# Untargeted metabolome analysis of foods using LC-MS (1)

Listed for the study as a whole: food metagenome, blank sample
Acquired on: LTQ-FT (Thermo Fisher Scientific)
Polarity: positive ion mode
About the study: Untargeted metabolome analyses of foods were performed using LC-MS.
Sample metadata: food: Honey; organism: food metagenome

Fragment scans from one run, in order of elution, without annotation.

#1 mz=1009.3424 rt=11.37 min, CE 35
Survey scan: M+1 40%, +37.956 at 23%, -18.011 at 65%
mass_to_charge <- c(713.4359, 876.9734)
intensity <- c(1000, 806)

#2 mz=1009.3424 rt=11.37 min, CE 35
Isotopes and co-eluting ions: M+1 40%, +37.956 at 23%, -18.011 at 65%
mass_to_charge <- c(506.7008, 951.3845)
intensity <- c(1000, 949)

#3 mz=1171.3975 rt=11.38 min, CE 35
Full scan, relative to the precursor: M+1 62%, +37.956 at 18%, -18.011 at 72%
mass_to_charge <- c(801.2730, 1085.4198)
intensity <- c(1000, 400)

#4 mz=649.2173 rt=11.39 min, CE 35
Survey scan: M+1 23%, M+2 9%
mass_to_charge <- c(262.2036, 272.1976, 289.9290, 320.6558, 321.2792, 325.0778, 470.2737, 471.2202, 488.3267, 489.2061, 558.2524, 560.3189, 615.2140, 632.6395, 633.3384)
intensity <- c(113, 90, 178, 202, 231, 1000, 254, 135, 135, 283, 166, 75, 120, 325, 75)

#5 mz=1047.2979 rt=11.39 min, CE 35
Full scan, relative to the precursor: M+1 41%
mass_to_charge <- c(868.2277, 885.3008)
intensity <- c(663, 1000)

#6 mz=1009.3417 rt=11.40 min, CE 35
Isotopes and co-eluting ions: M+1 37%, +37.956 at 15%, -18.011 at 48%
mass_to_charge <- c(548.0972, 673.6468, 891.5066)
intensity <- c(503, 1000, 424)

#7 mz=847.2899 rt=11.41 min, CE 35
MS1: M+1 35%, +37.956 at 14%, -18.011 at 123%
mass_to_charge <- c(324.8624, 668.4617)
intensity <- c(655, 1000)

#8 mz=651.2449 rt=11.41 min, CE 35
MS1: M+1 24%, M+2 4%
mass_to_charge <- c(324.1759, 413.1147, 511.8991, 553.4379, 633.4326)
intensity <- c(130, 1000, 130, 324, 510)

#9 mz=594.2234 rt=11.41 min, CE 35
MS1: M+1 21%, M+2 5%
mass_to_charge <- c(252.9875, 258.9226, 288.7759, 324.9924, 430.4133, 487.0258, 505.0136, 530.4202, 556.8138, 558.0294)
intensity <- c(62, 80, 59, 1000, 23, 155, 105, 43, 30, 24)

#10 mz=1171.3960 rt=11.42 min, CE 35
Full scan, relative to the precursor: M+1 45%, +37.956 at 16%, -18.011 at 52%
mass_to_charge <- c(634.5490)
intensity <- c(1000)

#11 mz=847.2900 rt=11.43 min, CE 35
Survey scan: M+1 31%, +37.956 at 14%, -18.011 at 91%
mass_to_charge <- c(325.1467, 344.9001, 439.4174, 828.5262)
intensity <- c(776, 1000, 262, 716)

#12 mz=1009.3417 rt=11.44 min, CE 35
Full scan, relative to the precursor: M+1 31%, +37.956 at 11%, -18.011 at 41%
mass_to_charge <- c(491.0805, 954.4875)
intensity <- c(876, 1000)

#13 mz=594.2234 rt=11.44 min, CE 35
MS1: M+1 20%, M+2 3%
mass_to_charge <- c(199.1097, 258.8415, 270.9849, 288.9477, 324.8723, 342.7341, 384.7035, 432.4476, 486.6550, 487.3289, 504.7077, 576.2233)
intensity <- c(25, 23, 65, 148, 1000, 32, 44, 41, 215, 59, 49, 56)

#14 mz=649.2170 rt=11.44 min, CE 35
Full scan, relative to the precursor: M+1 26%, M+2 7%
mass_to_charge <- c(260.0150, 270.9933, 272.0382, 289.2082, 290.0228, 324.9201, 325.8481, 327.1979, 388.8970, 482.2650, 487.0117, 487.9691, 488.8083, 543.3718, 613.9368, 623.3060, 632.3954, 633.5185)
intensity <- c(72, 59, 79, 46, 54, 926, 616, 245, 52, 101, 358, 1000, 317, 39, 69, 82, 196, 79)

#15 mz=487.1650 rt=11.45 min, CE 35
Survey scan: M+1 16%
mass_to_charge <- c(162.9097, 270.9982, 288.8925, 324.9810, 451.3044, 467.8828)
intensity <- c(22, 37, 92, 1000, 30, 31)

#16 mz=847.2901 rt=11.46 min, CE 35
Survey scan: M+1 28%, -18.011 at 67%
mass_to_charge <- c(505.5281, 629.1078, 684.5712, 714.5383, 727.7686, 765.9742, 793.2668, 828.8135, 829.8185)
intensity <- c(790, 318, 1000, 146, 480, 861, 750, 568, 396)

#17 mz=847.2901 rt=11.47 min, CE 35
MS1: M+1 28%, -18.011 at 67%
mass_to_charge <- c(527.2429, 685.3367, 686.3686, 757.3184, 801.6955)
intensity <- c(281, 128, 420, 250, 1000)

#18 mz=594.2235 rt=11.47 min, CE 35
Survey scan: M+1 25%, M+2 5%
mass_to_charge <- c(270.8661, 288.8976, 324.9984, 342.7628, 485.0458, 485.7764, 486.6929, 576.2213)
intensity <- c(52, 145, 1000, 35, 20, 42, 285, 56)

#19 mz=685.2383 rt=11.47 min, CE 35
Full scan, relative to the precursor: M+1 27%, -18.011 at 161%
mass_to_charge <- c(268.2786, 505.2737, 505.9918, 523.1841, 595.3718, 666.8658)
intensity <- c(122, 754, 239, 337, 453, 1000)

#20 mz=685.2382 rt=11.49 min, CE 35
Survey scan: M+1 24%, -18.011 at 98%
mass_to_charge <- c(315.2322, 325.1509, 326.2992, 343.3496, 388.0337, 468.5072, 486.4108, 504.2431, 505.1769, 522.3958, 523.3154, 529.6292, 617.4485, 625.4861, 648.7892, 649.5957, 666.4196, 667.3090)
intensity <- c(75, 97, 71, 128, 49, 47, 334, 492, 84, 174, 200, 55, 87, 104, 521, 95, 1000, 637)

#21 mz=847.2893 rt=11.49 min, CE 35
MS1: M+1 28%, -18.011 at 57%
mass_to_charge <- c(342.2396, 470.2094, 537.0319, 729.5997, 828.8043, 830.6597)
intensity <- c(305, 236, 264, 456, 610, 1000)

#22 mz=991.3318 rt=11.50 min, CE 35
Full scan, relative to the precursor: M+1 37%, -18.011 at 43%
mass_to_charge <- c(516.4174, 649.1628)
intensity <- c(731, 1000)

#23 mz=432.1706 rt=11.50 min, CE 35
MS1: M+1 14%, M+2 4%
mass_to_charge <- c(144.9112, 162.8634, 252.0898, 269.8580, 270.9602, 288.7908, 306.7851, 324.9597, 342.7941, 414.0840)
intensity <- c(44, 117, 37, 44, 101, 121, 31, 1000, 56, 185)

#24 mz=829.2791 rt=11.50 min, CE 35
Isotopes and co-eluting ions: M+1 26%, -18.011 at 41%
mass_to_charge <- c(486.4042, 519.2692, 591.6959, 776.4853, 811.3832, 812.5255)
intensity <- c(435, 235, 392, 703, 1000, 447)

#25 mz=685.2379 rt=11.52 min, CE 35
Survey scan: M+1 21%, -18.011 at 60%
mass_to_charge <- c(325.2439, 342.2579, 342.9641, 461.7403, 486.4484, 490.1013, 504.3952, 505.3984, 506.3315, 521.5394, 522.2714, 564.2849, 594.5240, 648.6749, 649.3152, 664.9453, 666.3693, 667.2880)
intensity <- c(133, 294, 66, 73, 502, 198, 314, 105, 135, 87, 315, 69, 82, 382, 240, 102, 1000, 663)

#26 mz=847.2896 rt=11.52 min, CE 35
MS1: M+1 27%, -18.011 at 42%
mass_to_charge <- c(342.4538, 758.2925)
intensity <- c(1000, 275)

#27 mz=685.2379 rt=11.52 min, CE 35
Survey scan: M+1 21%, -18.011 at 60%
mass_to_charge <- c(325.1429, 326.0741, 329.7729, 343.1873, 436.0507, 486.6653, 487.6722, 504.4064, 506.0858, 506.7631, 524.7074, 525.5309, 649.5101, 650.1389, 650.9249, 667.0561, 668.1786, 668.8475)
intensity <- c(139, 92, 84, 90, 40, 146, 64, 76, 92, 164, 106, 92, 367, 153, 141, 416, 1000, 49)

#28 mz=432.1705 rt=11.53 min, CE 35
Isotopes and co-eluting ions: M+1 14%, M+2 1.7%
mass_to_charge <- c(144.9509, 252.0416, 269.9540, 270.9576, 288.8529, 306.8103, 325.0399, 342.7832, 413.3976, 414.0949)
intensity <- c(42, 35, 37, 86, 116, 42, 1000, 53, 54, 247)

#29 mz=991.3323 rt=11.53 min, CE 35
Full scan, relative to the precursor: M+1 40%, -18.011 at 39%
mass_to_charge <- c(829.1884, 963.1917)
intensity <- c(1000, 655)

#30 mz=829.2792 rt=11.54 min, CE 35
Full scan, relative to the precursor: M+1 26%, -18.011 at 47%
mass_to_charge <- c(325.3450, 384.7908, 409.2969, 596.1132, 612.7681, 649.1192, 683.5752, 775.1296, 811.7223)
intensity <- c(256, 332, 153, 478, 1000, 332, 141, 272, 141)
